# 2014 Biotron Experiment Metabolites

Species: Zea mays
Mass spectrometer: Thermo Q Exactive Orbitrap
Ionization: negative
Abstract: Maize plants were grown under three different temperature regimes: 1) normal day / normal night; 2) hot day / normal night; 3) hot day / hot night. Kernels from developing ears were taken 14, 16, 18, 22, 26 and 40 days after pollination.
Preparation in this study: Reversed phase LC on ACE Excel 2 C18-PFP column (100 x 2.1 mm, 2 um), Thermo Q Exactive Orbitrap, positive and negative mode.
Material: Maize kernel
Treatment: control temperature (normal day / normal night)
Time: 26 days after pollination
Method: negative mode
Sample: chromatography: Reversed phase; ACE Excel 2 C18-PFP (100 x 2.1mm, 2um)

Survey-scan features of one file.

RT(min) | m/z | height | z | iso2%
2.44 | 256.971 | 3.7e4 | - | -
2.44 | 78.958 | 3.3e4 | - | -
2.44 | 356.938 | 3.8e4 | - | -
2.44 | 222.947 | 3.5e4 | - | -
2.44 | 258.930 | 3.4e4 | - | -
2.49 | 127.003 | 3.7e4 | - | -
2.49 | 189.040 | 4.3e4 | - | -
2.50 | 100.004 | 1.4e5 | - | -
2.50 | 410.950 | 3.3e4 | - | -
2.52 | 111.009 | 7.8e4 | - | -
2.54 | 75.008 | 1.6e5 | - | -
2.55 | 202.941 | 4.1e4 | - | -
2.56 | 112.973 | 3.7e4 | - | -
2.57 | 197.963 | 3.4e4 | - | -
2.58 | 89.991 | 2.0e5 | - | -
2.58 | 111.009 | 7.5e4 | - | -
2.59 | 112.982 | 4.1e4 | - | -
2.59 | 276.017 | 3.6e4 | - | -
2.60 | 96.960 | 2.3e5 | - | -
2.61 | 284.025 | 3.4e4 | - | -
2.63 | 141.019 | 7.9e4 | - | -
2.63 | 90.992 | 8.6e4 | - | -
2.66 | 88.966 | 3.7e4 | - | -
2.66 | 127.004 | 3.6e4 | - | -
2.66 | 111.009 | 6.1e4 | - | -
2.68 | 151.026 | 1.1e5 | - | -
2.70 | 146.961 | 1.9e5 | - | -
2.75 | 88.978 | 3.7e4 | - | -
2.75 | 136.910 | 4.2e4 | - | -
2.76 | 178.977 | 1.2e5 | - | -
2.76 | 88.997 | 4.9e4 | - | -
2.77 | 101.024 | 1.3e5 | - | -
2.78 | 111.009 | 6.7e4 | - | -
2.80 | 100.004 | 1.5e5 | - | -
2.81 | 88.978 | 5.1e4 | - | -
2.81 | 112.972 | 3.4e4 | - | -
2.81 | 75.008 | 1.7e5 | - | -
2.82 | 90.993 | 6.3e4 | - | -
2.83 | 112.982 | 4.9e4 | - | -
2.84 | 111.009 | 5.5e4 | - | -
2.84 | 204.088 | 4.9e4 | - | -
2.85 | 75.008 | 1.7e5 | - | -
2.86 | 148.944 | 3.4e4 | - | -
2.90 | 96.960 | 2.3e5 | - | -
2.91 | 75.008 | 1.7e5 | - | -
2.92 | 232.902 | 8.3e4 | - | -
2.93 | 78.959 | 4.0e4 | - | -
2.95 | 311.050 | 5.5e4 | - | -
2.95 | 379.036 | 3.3e4 | - | -
2.96 | 206.973 | 6.5e4 | - | -
2.96 | 88.978 | 5.2e4 | - | -
2.96 | 88.997 | 4.9e4 | - | -
2.96 | 91.013 | 3.3e4 | - | -
2.97 | 289.067 | 2.5e5 | - | -
2.98 | 244.065 | 3.9e4 | - | -
2.98 | 333.057 | 3.3e4 | - | -
2.99 | 89.010 | 3.5e4 | - | -
3.00 | 243.062 | 3.6e5 | - | -
3.00 | 279.039 | 5.3e4 | - | -
3.02 | 111.009 | 5.2e4 | - | -
3.03 | 137.035 | 2.9e5 | 1 | -
3.04 | 111.009 | 5.4e4 | - | -
3.05 | 146.961 | 1.9e5 | - | -
3.05 | 205.023 | 3.3e4 | - | -
3.07 | 78.958 | 3.8e4 | - | -
3.09 | 115.040 | 1.2e5 | - | -
3.09 | 112.982 | 6.1e4 | - | -
3.11 | 271.941 | 3.5e4 | - | -
3.11 | 150.983 | 4.1e4 | - | -
3.13 | 152.959 | 1.2e5 | - | -
3.16 | 75.008 | 1.6e5 | - | -
3.18 | 112.972 | 4.0e4 | - | -
3.21 | 147.066 | 4.9e4 | - | -
3.22 | 88.997 | 4.1e4 | - | -
3.24 | 134.993 | 3.9e4 | - | -
3.24 | 111.009 | 5.3e4 | - | -
3.29 | 191.056 | 6.5e4 | - | -
3.31 | 139.003 | 4.1e4 | - | -
3.31 | 194.991 | 3.5e4 | - | -
3.32 | 129.019 | 1.7e5 | - | -
3.32 | 175.024 | 5.2e4 | - | -
3.33 | 111.009 | 4.7e4 | - | -
3.34 | 173.009 | 1.0e5 | - | -
3.35 | 298.070 | 3.8e4 | - | -
3.37 | 75.008 | 1.6e5 | - | -
3.38 | 228.960 | 1.3e5 | - | -
3.40 | 111.009 | 4.8e4 | - | -
3.41 | 204.051 | 3.5e4 | - | -
3.45 | 111.009 | 5.8e4 | - | -
3.45 | 88.997 | 4.7e4 | - | -
3.47 | 89.991 | 2.1e5 | - | -
3.48 | 111.009 | 5.2e4 | - | -
3.49 | 96.960 | 2.0e5 | - | -
3.50 | 270.036 | 4.1e4 | - | -
3.51 | 179.038 | 7.6e4 | - | -
3.51 | 112.972 | 3.4e4 | - | -
3.52 | 180.066 | 2.7e5 | - | -
3.52 | 92.007 | 1.5e5 | - | -
3.52 | 317.044 | 3.9e4 | - | -
3.53 | 220.939 | 1.4e5 | - | -
3.53 | 384.028 | 8.2e4 | - | -
3.53 | 127.004 | 3.5e4 | - | -
3.54 | 129.019 | 7.8e4 | - | -
3.54 | 310.024 | 6.4e4 | - | -
3.54 | 378.011 | 5.4e4 | - | -
3.54 | 100.004 | 1.5e5 | - | -
3.54 | 238.025 | 3.4e4 | - | -
3.55 | 300.025 | 4.9e4 | - | -
3.56 | 325.996 | 5.6e4 | - | -
3.57 | 383.122 | 5.7e4 | - | -
3.57 | 316.042 | 2.8e5 | - | -
3.57 | 334.004 | 4.7e4 | - | -
3.59 | 170.046 | 3.3e4 | - | -
3.61 | 188.056 | 6.6e4 | - | -
3.61 | 112.972 | 4.4e4 | - | -
3.62 | 75.008 | 1.6e5 | - | -
3.63 | 318.829 | 6.1e4 | - | -
3.66 | 96.960 | 2.1e5 | - | -
3.66 | 78.958 | 4.1e4 | - | -
3.66 | 88.965 | 3.4e4 | - | -
3.71 | 178.958 | 1.1e5 | - | -
3.73 | 111.009 | 5.2e4 | - | -
3.75 | 100.004 | 1.4e5 | - | -
3.75 | 709.111 | 4.1e4 | - | -
3.76 | 730.091 | 7.6e4 | - | -
3.76 | 111.009 | 5.3e4 | - | -
3.77 | 128.947 | 4.8e4 | - | -
3.78 | 540.054 | 3.3e4 | - | -
3.79 | 663.110 | 1.2e5 | - | -
3.81 | 708.108 | 1.4e5 | - | -
3.81 | 662.103 | 9.6e4 | - | -
3.81 | 664.111 | 3.5e4 | - | -
3.83 | 157.062 | 3.8e4 | - | -
3.84 | 199.936 | 9.1e4 | - | -
3.84 | 111.009 | 4.3e4 | - | -
3.85 | 139.004 | 4.1e4 | - | -
3.87 | 112.982 | 5.6e4 | - | -
3.90 | 424.919 | 7.5e4 | - | -
3.90 | 111.009 | 5.1e4 | - | -
3.91 | 208.947 | 9.4e4 | - | -
3.94 | 112.972 | 3.7e4 | - | -
3.94 | 219.077 | 4.5e4 | - | -
3.95 | 111.009 | 4.7e4 | - | -
3.96 | 75.008 | 1.5e5 | - | -
3.97 | 197.940 | 1.3e5 | - | -
3.99 | 78.959 | 3.9e4 | - | -
3.99 | 194.925 | 3.4e4 | - | -
3.99 | 173.937 | 4.9e4 | - | -
4.00 | 142.051 | 3.8e4 | - | -
4.02 | 154.946 | 5.8e4 | - | -
4.02 | 112.982 | 5.1e4 | - | -
4.04 | 96.960 | 2.0e5 | - | -
4.04 | 104.954 | 1.3e5 | - | -
4.05 | 112.973 | 4.5e4 | - | -
4.05 | 328.894 | 4.4e4 | - | -
4.05 | 142.947 | 3.7e4 | - | -
4.05 | 199.940 | 3.6e4 | - | -
4.05 | 111.009 | 4.8e4 | - | -
4.06 | 146.947 | 9.6e4 | - | -
4.08 | 144.923 | 5.1e4 | - | -
4.09 | 78.958 | 4.0e4 | - | -
4.09 | 146.961 | 2.0e5 | - | -
4.11 | 188.912 | 1.7e5 | - | -
4.11 | 111.008 | 4.2e4 | - | -
4.12 | 240.928 | 1.8e5 | - | -
4.12 | 224.963 | 1.7e5 | - | -
4.12 | 88.997 | 3.7e4 | - | -
4.13 | 216.929 | 3.3e4 | - | -
4.13 | 88.965 | 3.3e4 | - | -
4.14 | 111.008 | 4.6e4 | - | -
4.14 | 174.934 | 5.6e4 | - | -
4.14 | 88.997 | 5.6e4 | - | -
4.17 | 139.004 | 3.5e4 | - | -
4.19 | 117.056 | 1.4e5 | 1 | -
4.20 | 88.978 | 5.2e4 | - | -
4.21 | 157.979 | 4.1e4 | - | -
4.23 | 112.982 | 6.0e4 | - | -
4.24 | 185.043 | 4.5e4 | - | -
4.25 | 222.920 | 6.5e4 | - | -
4.28 | 111.009 | 5.1e4 | - | -
4.30 | 92.007 | 1.5e5 | - | -
4.30 | 75.008 | 1.6e5 | - | -
4.31 | 204.902 | 4.9e4 | - | -
4.32 | 196.921 | 1.6e5 | - | -
4.32 | 260.023 | 3.5e4 | - | -
4.34 | 201.968 | 7.2e4 | - | -
4.36 | 128.980 | 7.4e4 | - | -
4.36 | 112.972 | 3.4e4 | - | -
4.36 | 324.888 | 3.3e4 | - | -
4.39 | 170.921 | 7.7e4 | - | -
4.40 | 99.008 | 8.4e4 | - | -
4.41 | 189.889 | 6.3e4 | - | -
4.42 | 144.942 | 7.9e4 | - | -
4.44 | 101.024 | 9.9e4 | - | -
4.44 | 246.945 | 2.4e5 | - | -
4.44 | 96.960 | 2.1e5 | - | -
4.44 | 92.007 | 1.6e5 | - | -
4.46 | 111.009 | 4.3e4 | - | -
4.49 | 176.936 | 3.1e5 | - | -
4.49 | 112.973 | 3.6e4 | - | -
4.52 | 376.902 | 5.7e4 | - | -
4.53 | 218.946 | 2.3e5 | - | -
4.53 | 134.993 | 4.3e4 | - | -
4.54 | 418.902 | 5.8e4 | - | -
4.55 | 186.965 | 7.5e4 | - | -
4.55 | 256.900 | 5.4e4 | - | -
4.56 | 248.918 | 1.2e5 | - | -
4.57 | 312.942 | 2.5e5 | - | -
4.58 | 242.906 | 4.5e4 | - | -
4.58 | 139.004 | 3.6e4 | - | -
4.58 | 84.990 | 1.7e5 | - | -
4.58 | 314.932 | 9.9e4 | - | -
4.59 | 223.065 | 4.5e4 | - | -
4.59 | 191.932 | 3.3e4 | - | -
4.59 | 240.910 | 6.3e4 | - | -
4.60 | 75.008 | 1.5e5 | - | -
4.62 | 334.924 | 4.2e4 | - | -
4.62 | 262.935 | 1.2e5 | - | -
4.62 | 111.009 | 4.9e4 | - | -
4.64 | 308.915 | 1.2e5 | - | -
4.66 | 204.088 | 4.5e4 | - | -
4.71 | 78.959 | 3.8e4 | - | -
4.74 | 112.972 | 4.7e4 | - | -
4.75 | 111.009 | 5.0e4 | - | -
4.75 | 272.890 | 3.6e4 | - | -
4.77 | 91.013 | 3.5e4 | - | -
4.78 | 198.918 | 7.6e4 | - | -
4.78 | 78.959 | 3.9e4 | - | -
4.79 | 129.019 | 5.2e4 | - | -
4.86 | 171.941 | 8.3e4 | - | -
4.87 | 90.992 | 7.4e4 | - | -
4.87 | 153.017 | 4.4e4 | - | -
4.87 | 199.022 | 1.4e5 | 1 | -
4.88 | 88.997 | 5.0e4 | - | -
4.88 | 88.965 | 3.3e4 | - | -
4.88 | 214.987 | 3.4e4 | - | -
4.89 | 221.004 | 1.1e5 | - | -
4.90 | 111.009 | 4.8e4 | - | -
4.91 | 88.979 | 4.2e4 | - | -
4.92 | 101.024 | 8.2e4 | - | -
4.93 | 265.093 | 3.6e4 | - | -
4.94 | 100.004 | 1.2e5 | - | -
4.94 | 111.009 | 4.7e4 | - | -
4.96 | 402.898 | 4.7e4 | - | -
5.02 | 111.008 | 4.2e4 | - | -
5.05 | 111.009 | 3.7e4 | - | -
5.06 | 96.960 | 2.0e5 | - | -
5.06 | 88.997 | 3.5e4 | - | -
5.09 | 170.941 | 2.4e5 | - | -
5.12 | 111.009 | 3.7e4 | - | -
5.12 | 201.932 | 3.5e4 | - | -
5.13 | 220.924 | 3.6e4 | - | -
5.13 | 75.008 | 1.4e5 | - | -
5.14 | 112.973 | 4.4e4 | - | -
5.14 | 88.978 | 3.8e4 | - | -
5.15 | 266.923 | 1.1e5 | - | -
5.15 | 134.993 | 3.4e4 | - | -
5.17 | 204.088 | 6.3e4 | - | -
5.22 | 134.993 | 3.3e4 | - | -
5.24 | 344.040 | 5.3e4 | - | -
5.25 | 75.008 | 1.3e5 | - | -
5.25 | 266.905 | 3.9e4 | - | -
5.26 | 196.941 | 1.4e5 | - | -
5.28 | 264.908 | 4.1e4 | - | -
5.33 | 111.009 | 4.3e4 | - | -
5.33 | 276.934 | 3.7e4 | - | -
5.34 | 92.007 | 1.6e5 | - | -
5.34 | 172.940 | 8.6e4 | - | -
5.35 | 111.009 | 3.6e4 | - | -
5.36 | 96.960 | 2.0e5 | - | -
5.37 | 88.978 | 4.2e4 | - | -
5.38 | 223.065 | 7.7e4 | - | -
5.39 | 134.993 | 4.4e4 | - | -
5.42 | 78.958 | 3.5e4 | - | -
5.43 | 96.960 | 2.0e5 | - | -
5.45 | 250.058 | 8.0e4 | 1 | -
5.46 | 284.917 | 5.8e4 | - | -
5.46 | 88.997 | 4.7e4 | - | -
5.47 | 268.952 | 9.2e4 | - | -
5.47 | 111.009 | 4.1e4 | - | -
5.48 | 178.983 | 5.6e4 | - | -
5.50 | 88.978 | 5.2e4 | - | -
5.51 | 290.934 | 7.6e4 | - | -
5.51 | 90.993 | 6.4e4 | - | -
5.51 | 89.010 | 3.3e4 | - | -
5.53 | 286.933 | 4.9e4 | - | -
5.54 | 101.024 | 8.6e4 | - | -
5.58 | 208.917 | 3.5e4 | - | -
5.58 | 92.007 | 1.6e5 | - | -
5.59 | 142.975 | 4.7e4 | - | -
5.65 | 75.008 | 1.5e5 | - | -
5.65 | 112.972 | 4.1e4 | - | -
5.66 | 99.008 | 7.3e4 | - | -
5.67 | 96.960 | 2.1e5 | - | -
5.68 | 112.982 | 6.6e4 | - | -
5.70 | 111.009 | 3.7e4 | - | -
5.74 | 111.008 | 3.9e4 | - | -
5.77 | 112.972 | 4.8e4 | - | -
5.77 | 90.994 | 3.6e4 | - | -
5.79 | 78.958 | 3.8e4 | - | -
5.85 | 100.004 | 1.4e5 | - | -
5.88 | 75.008 | 1.5e5 | - | -
5.91 | 92.007 | 1.7e5 | - | -
5.91 | 302.065 | 1.4e5 | 1 | 28
5.91 | 380.081 | 1.1e5 | 1 | -
5.91 | 266.089 | 7.5e4 | - | -
5.92 | 134.047 | 1.5e5 | - | -
5.95 | 96.960 | 2.2e5 | - | -
5.97 | 200.933 | 1.0e5 | - | -
5.97 | 111.009 | 4.0e4 | - | -
5.98 | 316.906 | 3.4e4 | - | -
6.00 | 112.972 | 4.3e4 | - | -
6.02 | 92.007 | 1.7e5 | - | -
6.02 | 75.008 | 1.5e5 | - | -
6.03 | 88.004 | 1.1e5 | - | -
6.03 | 96.960 | 2.1e5 | - | -
6.04 | 188.907 | 5.8e4 | - | -
6.04 | 180.899 | 9.7e4 | - | -
6.04 | 91.013 | 3.8e4 | - | -
6.05 | 96.960 | 2.1e5 | - | -
6.05 | 111.009 | 3.9e4 | - | -
6.07 | 117.056 | 1.1e5 | - | -
6.07 | 78.958 | 3.7e4 | - | -
6.09 | 309.113 | 5.0e4 | - | -
6.10 | 139.003 | 3.4e4 | - | -
6.15 | 334.911 | 1.4e5 | - | -
6.15 | 111.009 | 3.9e4 | - | -
6.17 | 173.082 | 6.0e4 | - | -
6.19 | 111.009 | 4.2e4 | - | -
6.20 | 651.198 | 4.9e4 | 1 | -
6.20 | 342.095 | 3.9e4 | 1 | -
6.21 | 100.004 | 1.9e5 | - | -
6.21 | 88.004 | 1.5e5 | - | -
6.22 | 75.008 | 1.5e5 | - | -
6.22 | 409.078 | 6.9e4 | - | -
6.22 | 341.090 | 3.1e5 | - | -
6.22 | 112.972 | 4.6e4 | - | -
6.24 | 111.009 | 3.9e4 | - | -
6.25 | 267.073 | 2.2e5 | 1 | -
6.27 | 335.060 | 4.9e4 | - | -
6.27 | 155.991 | 4.8e4 | - | -
6.27 | 371.538 | 3.8e4 | - | -
6.28 | 75.008 | 1.4e5 | - | -
6.28 | 103.003 | 5.0e4 | - | -
6.29 | 72.992 | 8.3e4 | - | -
6.30 | 100.004 | 1.8e5 | - | -
6.30 | 664.118 | 1.6e5 | - | -
6.32 | 75.008 | 1.6e5 | - | -
6.32 | 218.103 | 1.3e5 | 1 | -
6.33 | 98.024 | 9.2e4 | - | -
6.33 | 277.086 | 4.8e4 | - | -
6.33 | 286.091 | 3.5e4 | - | -
6.34 | 665.119 | 4.4e4 | - | -
6.34 | 686.098 | 4.2e4 | - | -
6.34 | 111.009 | 3.6e4 | - | -
6.35 | 164.072 | 7.1e4 | - | -
6.36 | 300.046 | 4.9e4 | - | -
6.36 | 112.954 | 3.3e4 | - | -
6.36 | 232.059 | 1.1e5 | 1 | -
6.37 | 363.090 | 1.1e5 | - | -
6.37 | 328.090 | 7.1e4 | - | -
6.37 | 362.051 | 6.3e4 | - | -
6.37 | 418.059 | 6.1e4 | - | -
6.37 | 350.071 | 2.3e5 | 1 | -
6.37 | 509.113 | 3.3e4 | - | -
6.38 | 100.004 | 1.5e5 | - | -
6.38 | 441.124 | 1.1e5 | 1 | -
6.38 | 130.014 | 6.6e4 | - | -
6.38 | 78.958 | 4.1e4 | - | -
6.40 | 111.009 | 3.9e4 | - | -
6.40 | 96.960 | 2.2e5 | - | -
6.43 | 146.961 | 1.7e5 | - | -
6.46 | 112.972 | 6.0e4 | - | -
6.46 | 90.994 | 4.5e4 | - | -
6.48 | 188.933 | 7.1e4 | - | -
6.51 | 96.009 | 3.8e4 | - | -
6.54 | 88.004 | 1.4e5 | - | -
6.55 | 217.065 | 3.6e4 | - | -
6.55 | 257.078 | 7.9e4 | - | -
6.57 | 462.066 | 3.2e5 | 1 | 3
6.57 | 303.084 | 4.1e4 | - | -
6.57 | 111.009 | 3.9e4 | - | -
6.57 | 196.894 | 4.0e4 | - | -
6.58 | 484.048 | 1.0e5 | 1 | -
6.58 | 96.960 | 2.0e5 | - | -
6.58 | 230.529 | 5.6e4 | - | -
6.58 | 174.934 | 4.0e4 | - | -
6.59 | 279.108 | 4.3e4 | - | -
6.60 | 538.127 | 1.2e5 | 1 | -
6.60 | 560.109 | 4.1e4 | - | -
6.61 | 344.099 | 6.5e4 | - | -
6.61 | 401.109 | 6.4e4 | - | -
6.62 | 111.009 | 5.0e4 | - | -
6.62 | 113.017 | 3.4e4 | - | -
6.62 | 78.958 | 3.3e4 | - | -
6.63 | 536.112 | 3.5e5 | 1 | 7
6.63 | 558.093 | 1.1e5 | 1 | 8
6.63 | 116.035 | 3.7e4 | - | -
6.63 | 75.008 | 1.4e5 | - | -
6.63 | 580.075 | 5.3e4 | - | -
